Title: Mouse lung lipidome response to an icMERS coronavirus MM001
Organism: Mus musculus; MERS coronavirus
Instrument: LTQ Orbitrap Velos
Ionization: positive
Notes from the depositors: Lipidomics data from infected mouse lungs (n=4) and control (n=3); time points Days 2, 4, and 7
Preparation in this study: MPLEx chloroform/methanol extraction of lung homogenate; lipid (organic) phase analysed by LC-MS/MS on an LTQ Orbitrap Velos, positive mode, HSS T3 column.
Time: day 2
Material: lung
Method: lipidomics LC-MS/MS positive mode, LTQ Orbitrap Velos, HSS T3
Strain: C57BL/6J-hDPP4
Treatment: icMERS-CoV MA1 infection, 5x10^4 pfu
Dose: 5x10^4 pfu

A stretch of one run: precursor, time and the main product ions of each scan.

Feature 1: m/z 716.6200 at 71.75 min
masses <- c(369.4111, 370.3960, 371.3996, 575.5498, 697.8984, 698.8417, 699.7194)
heights <- c(44, 100, 60, 11, 6, 13, 45)

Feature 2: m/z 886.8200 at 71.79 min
masses <- c(528.5839, 537.6361, 538.7192, 539.7062, 563.5760, 564.6552, 565.6697, 587.6810, 589.6729, 599.6708, 601.6174, 602.6207, 603.6166, 604.6348, 612.7360, 613.6593, 629.7756, 630.6957, 868.1378, 869.0624, 869.9283)
heights <- c(4, 4, 7, 6, 9, 23, 23, 10, 12, 7, 33, 46, 16, 31, 5, 6, 9, 9, 7, 49, 100)

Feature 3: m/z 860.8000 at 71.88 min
masses <- c(538.7557, 561.6654, 563.6287, 575.7626, 577.6879, 578.6434, 587.6439, 589.7556, 601.7028, 602.6908, 603.6547, 604.6467, 825.8883, 843.0159, 843.9625)
heights <- c(6, 24, 32, 12, 10, 12, 40, 12, 10, 8, 18, 17, 7, 15, 100)

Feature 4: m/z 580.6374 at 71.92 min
masses <- c(239.2946, 267.3311, 562.8057, 563.8010)
heights <- c(15, 16, 100, 74)

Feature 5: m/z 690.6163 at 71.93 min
masses <- c(369.4033, 672.5637, 673.6984)
heights <- c(100, 11, 19)

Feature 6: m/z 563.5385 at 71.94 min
masses <- c(281.2837, 545.6602)
heights <- c(100, 58)

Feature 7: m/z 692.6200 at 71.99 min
masses <- c(184.1431, 371.4539, 551.7537, 577.7589, 632.8090, 661.0004, 674.7354, 675.8137)
heights <- c(4, 47, 5, 4, 6, 9, 20, 100)

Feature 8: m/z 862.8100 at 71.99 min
masses <- c(537.6996, 549.5967, 552.6944, 561.5891, 562.5984, 563.5983, 564.5848, 565.6028, 575.6206, 576.8397, 577.6104, 578.6318, 579.6155, 580.6123, 581.3146, 588.6663, 589.6348, 591.7098, 603.6564, 605.6424, 606.6351, 827.8859, 844.9774, 845.9287)
heights <- c(4, 6, 7, 11, 5, 85, 19, 49, 50, 6, 89, 88, 64, 100, 4, 10, 89, 20, 21, 34, 93, 5, 20, 91)

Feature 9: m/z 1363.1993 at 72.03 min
masses <- c(281.1403, 369.1749, 575.6085, 605.5323, 662.8823, 676.4691, 697.7786, 709.8860, 725.8179, 737.8364, 740.0284, 747.9797, 753.8098, 754.6514, 758.2042, 764.0471, 764.7823, 765.9858, 780.8918, 935.8030, 989.9636, 1050.2822, 1056.2065, 1082.5610, 1244.1160, 1252.2659, 1276.6898, 1304.5712, 1306.4995, 1308.6592, 1328.4530, 1331.9774, 1333.5486, 1345.4357, 1346.6113, 1347.6584)
heights <- c(18, 12, 11, 31, 6, 12, 22, 16, 20, 46, 6, 24, 100, 28, 21, 50, 28, 22, 19, 14, 12, 9, 51, 21, 14, 19, 31, 24, 34, 32, 8, 28, 32, 65, 42, 19)

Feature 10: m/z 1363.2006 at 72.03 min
masses <- c(335.2912, 437.0909, 504.5150, 521.5938, 614.9412, 646.7186, 679.6534, 712.9617, 735.9679, 736.8004, 737.8908, 739.8886, 754.9433, 756.1261, 756.9335, 763.0011, 763.7178, 764.7724, 779.7767, 780.7146, 789.7279, 883.2844, 953.9520, 978.9001, 1078.3486, 1147.5723, 1202.6902, 1263.4745, 1301.1550, 1301.7842, 1303.3026, 1304.5477, 1332.3868, 1344.8422, 1345.5608, 1346.5679)
heights <- c(8, 21, 24, 27, 35, 11, 13, 12, 13, 100, 24, 14, 15, 42, 31, 10, 13, 25, 15, 8, 11, 30, 26, 12, 23, 14, 6, 18, 16, 6, 65, 33, 16, 45, 97, 25)

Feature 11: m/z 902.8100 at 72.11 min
masses <- c(601.7382, 602.8005, 603.6825, 605.7062, 629.6763, 885.9680)
heights <- c(30, 4, 100, 20, 4, 33)

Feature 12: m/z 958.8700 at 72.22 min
masses <- c(575.6888, 576.6497, 577.6544, 601.6802, 602.6945, 603.6750, 604.7204, 605.7155, 630.7025, 631.7102, 656.7548, 657.7645, 658.7687, 659.7567, 660.7603, 661.7692, 684.7908, 685.7729, 924.0555, 941.0546, 942.0200, 942.6643)
heights <- c(4, 6, 5, 6, 15, 13, 5, 6, 10, 10, 7, 16, 31, 31, 20, 18, 12, 13, 11, 37, 100, 4)

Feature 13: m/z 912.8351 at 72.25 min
masses <- c(563.6385, 566.6744, 613.6660, 627.6778, 639.7754, 653.6686, 895.8672)
heights <- c(28, 4, 11, 5, 5, 4, 100)

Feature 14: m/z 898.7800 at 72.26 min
masses <- c(577.6667, 599.6387, 601.6530, 603.6682, 625.6802, 863.8971, 881.2893, 881.9363)
heights <- c(23, 40, 39, 9, 10, 6, 9, 100)

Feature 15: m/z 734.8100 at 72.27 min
masses <- c(184.0582, 184.9326, 716.2080, 717.2383, 717.9307)
heights <- c(86, 5, 4, 21, 100)

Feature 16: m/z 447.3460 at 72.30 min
masses <- c(85.0829, 99.0898, 141.0727, 149.0035, 289.1600, 307.1676)
heights <- c(16, 17, 79, 5, 100, 30)

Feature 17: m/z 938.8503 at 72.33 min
masses <- c(561.6265, 589.6622, 639.7203, 641.7095, 653.6787, 921.3610, 922.0302)
heights <- c(4, 20, 10, 4, 7, 11, 100)

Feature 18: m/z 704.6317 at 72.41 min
masses <- c(184.0732, 185.0762, 455.7105)
heights <- c(100, 7, 4)

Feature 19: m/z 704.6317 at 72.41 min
masses <- c(184.1892, 383.3860, 686.8073, 687.7925)
heights <- c(7, 100, 16, 29)

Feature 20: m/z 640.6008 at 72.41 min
masses <- c(95.0856, 106.9110, 132.9581, 145.1505, 161.9540, 201.9194, 230.9022, 280.8763, 314.0589, 504.6776, 529.4362)
heights <- c(79, 76, 68, 68, 93, 65, 71, 59, 100, 78, 78)

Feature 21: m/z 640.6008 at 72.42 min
masses <- c(191.1083, 220.2769, 298.3514, 307.3616, 367.3373, 371.4118, 543.2947, 554.4136, 556.8158, 564.5912, 581.5842, 582.5694, 583.7602, 605.5034, 622.5832, 623.6559, 624.5352)
heights <- c(6, 6, 9, 8, 9, 7, 7, 6, 7, 7, 10, 26, 8, 11, 100, 76, 13)

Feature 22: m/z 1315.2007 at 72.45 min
masses <- c(403.2433, 574.7283, 575.6569, 624.6291, 627.6984, 667.0178, 680.6926, 688.4656, 691.3407, 706.9279, 708.0048, 709.0337, 709.6435, 711.1257, 738.6670, 749.2969, 753.8675, 754.8864, 765.0205, 795.5699, 851.3674, 899.9727, 931.3459, 947.1492, 954.9796, 1004.9509, 1031.7501, 1058.8921, 1215.4998, 1216.8867, 1240.2838, 1271.7384, 1279.4908, 1296.2596, 1297.4803, 1298.5499)
heights <- c(17, 13, 17, 38, 16, 13, 63, 9, 28, 67, 21, 54, 47, 56, 11, 17, 7, 22, 19, 23, 35, 20, 60, 40, 19, 30, 17, 15, 48, 33, 12, 67, 4, 100, 99, 49)

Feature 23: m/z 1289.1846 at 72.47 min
masses <- c(507.7211, 603.9116, 653.7345, 665.4512, 666.6509, 678.6635, 679.6475, 680.3324, 681.4485, 683.7209, 684.8667, 685.7087, 686.6409, 694.8079, 707.0806, 707.8622, 708.7173, 714.1633, 715.6116, 728.8959, 781.1249, 826.0137, 1006.0739, 1026.2274, 1034.2700, 1108.1815, 1166.4209, 1228.8832, 1230.1779, 1243.5000, 1246.7795, 1253.2922, 1254.7280, 1262.3501, 1271.8551, 1272.5660)
heights <- c(14, 24, 43, 18, 18, 90, 59, 16, 44, 14, 22, 31, 20, 34, 47, 34, 38, 22, 22, 27, 30, 14, 30, 27, 30, 15, 31, 24, 14, 27, 22, 24, 23, 23, 86, 100)

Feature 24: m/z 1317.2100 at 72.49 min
masses <- c(666.9950, 688.0393, 694.6177, 704.6743, 706.7560, 708.8427, 734.7727, 740.9285, 869.0648, 918.9429, 951.6073, 977.2766, 1021.6064, 1061.6708, 1082.8885, 1083.7843, 1096.8020, 1105.3651, 1254.5186, 1271.5046, 1273.6364, 1287.4647, 1299.4796)
heights <- c(16, 14, 23, 15, 12, 100, 34, 29, 8, 15, 8, 13, 6, 6, 14, 18, 6, 6, 17, 11, 18, 26, 19)

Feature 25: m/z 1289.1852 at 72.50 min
masses <- c(543.5137, 578.5655, 608.4631, 609.7284, 637.6088, 651.4641, 652.6560, 657.8281, 666.7444, 678.8369, 679.6083, 680.6594, 681.9353, 684.7824, 687.8566, 702.6549, 706.7214, 712.8761, 824.9790, 873.1750, 933.7582, 951.0687, 1019.0618, 1024.9164, 1083.6138, 1105.1138, 1116.3229, 1130.2994, 1159.5835, 1229.5184, 1231.5680, 1244.8534, 1254.5426, 1270.5007, 1271.3938, 1272.0764)
heights <- c(16, 18, 10, 17, 19, 9, 33, 10, 24, 72, 20, 58, 9, 22, 8, 9, 31, 27, 16, 16, 20, 9, 37, 7, 11, 7, 9, 11, 31, 58, 13, 26, 28, 19, 100, 8)

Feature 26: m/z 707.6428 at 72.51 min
masses <- c(184.0732, 185.0766, 356.3896, 610.6683)
heights <- c(100, 13, 6, 7)

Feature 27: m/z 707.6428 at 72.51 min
masses <- c(184.0749, 185.0694, 323.6911, 451.4163, 455.3893, 509.7718, 559.6556, 595.7628, 631.5538, 634.6437, 637.9719, 644.9019, 647.5911, 649.5155, 650.4775, 651.8236, 661.8290, 671.9030, 672.8969, 689.6782, 690.8435, 691.7562)
heights <- c(54, 22, 6, 6, 4, 5, 5, 6, 4, 4, 5, 5, 7, 12, 6, 4, 5, 7, 4, 67, 100, 12)

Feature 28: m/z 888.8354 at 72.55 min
masses <- c(566.7274, 567.7614, 575.5582, 587.6964, 589.6992, 591.7524, 601.6447, 603.5955, 604.7330, 605.6832, 606.7004, 615.6642, 871.0541, 872.0417)
heights <- c(4, 5, 5, 5, 100, 14, 12, 23, 8, 7, 8, 11, 14, 85)

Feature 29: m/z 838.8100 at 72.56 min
masses <- c(91.0226, 99.0005, 151.8515, 180.9695, 184.0732, 205.7630, 260.7180, 265.3191, 266.1709, 344.7270, 403.7985, 471.1076, 497.2747, 566.6371, 567.6436, 665.6195, 823.9493)
heights <- c(6, 5, 8, 8, 100, 6, 7, 7, 7, 7, 7, 7, 7, 9, 10, 7, 8)

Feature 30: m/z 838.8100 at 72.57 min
masses <- c(184.0718, 458.3621, 537.7078, 538.7789, 539.7346, 544.6823, 551.6646, 552.7441, 563.6569, 564.7101, 565.7115, 566.5148, 567.6863, 578.6527, 579.6945, 609.1714, 653.5724, 708.0045, 742.8043, 761.7777, 762.6722, 779.9613, 791.8333, 803.7607, 807.1506, 820.2932, 821.1195, 821.9701, 822.8650)
heights <- c(18, 6, 37, 10, 22, 6, 46, 5, 16, 31, 100, 5, 5, 4, 30, 4, 5, 6, 7, 8, 4, 12, 13, 7, 6, 5, 42, 33, 4)

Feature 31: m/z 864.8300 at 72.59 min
masses <- c(551.6228, 563.6400, 564.6498, 565.6423, 566.6711, 577.6171, 579.6039, 589.8264, 590.7139, 591.6620, 592.6415, 605.7699, 829.9663, 846.5229, 847.3086, 847.9563)
heights <- c(10, 30, 28, 79, 11, 81, 8, 7, 14, 100, 5, 15, 6, 15, 21, 52)

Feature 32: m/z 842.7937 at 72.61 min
masses <- c(184.1282, 521.7092, 530.6919, 537.6090, 545.7892, 547.6566, 560.7245, 569.6458, 571.7184, 575.5907, 585.7211, 586.7443, 597.6564, 599.7379, 601.5930, 613.7267, 688.9210, 755.6079, 782.9158, 784.7963, 796.8394, 807.7773, 824.9467, 825.9260, 826.7081)
heights <- c(23, 33, 9, 8, 5, 10, 9, 9, 6, 10, 10, 30, 6, 8, 7, 6, 6, 6, 7, 18, 6, 19, 100, 81, 7)

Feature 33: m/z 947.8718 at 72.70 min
masses <- c(599.5903, 600.7514, 601.6552, 602.7095, 603.7341, 604.7085, 617.5391, 619.8690, 621.8746, 622.7764, 624.7221, 626.6454, 628.7092, 629.8932, 634.8490, 635.7842, 645.7751, 646.7885, 647.7363, 648.6816, 650.7855, 658.7405, 674.7533, 676.8518, 691.0028, 691.9900, 705.7200, 834.9825, 887.9298, 889.9153, 891.9221, 912.8162, 920.4124, 929.4161, 930.1149, 931.0516)
heights <- c(7, 10, 16, 47, 18, 13, 7, 4, 7, 5, 5, 33, 6, 4, 6, 5, 9, 15, 23, 28, 17, 6, 15, 7, 6, 9, 6, 5, 5, 5, 12, 15, 4, 15, 52, 100)

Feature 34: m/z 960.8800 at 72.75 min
masses <- c(575.6119, 576.6329, 577.6661, 578.6583, 579.6663, 603.6671, 604.6843, 605.6758, 606.6832, 607.6353, 631.7007, 632.7097, 633.7327, 657.7261, 658.7393, 659.7535, 660.7806, 661.7507, 662.7495, 663.7760, 685.7736, 686.7759, 687.7654, 688.7427, 689.7559, 926.0060, 942.9991, 944.0101, 944.6998)
heights <- c(9, 21, 22, 17, 10, 11, 27, 22, 6, 4, 7, 13, 13, 8, 21, 40, 64, 67, 22, 21, 12, 43, 49, 6, 6, 12, 27, 100, 4)

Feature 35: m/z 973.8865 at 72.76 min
masses <- c(623.2136, 624.6293, 627.6987, 628.7629, 645.8348, 652.7316, 672.0016, 672.7299, 673.8771, 674.7039, 675.7656, 676.7336, 914.0730, 914.9833, 927.1725, 939.1229, 941.1854, 955.1836, 956.1014, 957.1167)
heights <- c(5, 4, 8, 10, 4, 9, 5, 6, 5, 8, 7, 6, 4, 5, 4, 8, 6, 13, 47, 100)

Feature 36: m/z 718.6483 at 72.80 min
masses <- c(95.0851, 184.0731, 369.3533, 577.5127)
heights <- c(4, 100, 5, 6)

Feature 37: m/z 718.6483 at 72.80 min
masses <- c(369.4042, 397.4571, 700.8623, 701.7562)
heights <- c(100, 22, 7, 20)

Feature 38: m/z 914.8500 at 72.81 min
masses <- c(537.6991, 563.6876, 565.7140, 591.7229, 615.7301, 617.7675, 629.7233, 641.7488, 655.7977, 657.8221, 897.1439, 898.0182)
heights <- c(13, 6, 5, 9, 12, 9, 5, 9, 4, 5, 13, 100)

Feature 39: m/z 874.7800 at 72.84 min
masses <- c(573.6287, 575.6312, 577.0251, 577.6552, 601.6793, 603.6522, 839.9200, 857.9056)
heights <- c(4, 100, 6, 62, 98, 24, 10, 75)

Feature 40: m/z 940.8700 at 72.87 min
masses <- c(563.6287, 591.6847, 641.7031, 681.6893, 922.1295, 923.3335, 924.0063)
heights <- c(18, 15, 12, 4, 5, 17, 100)
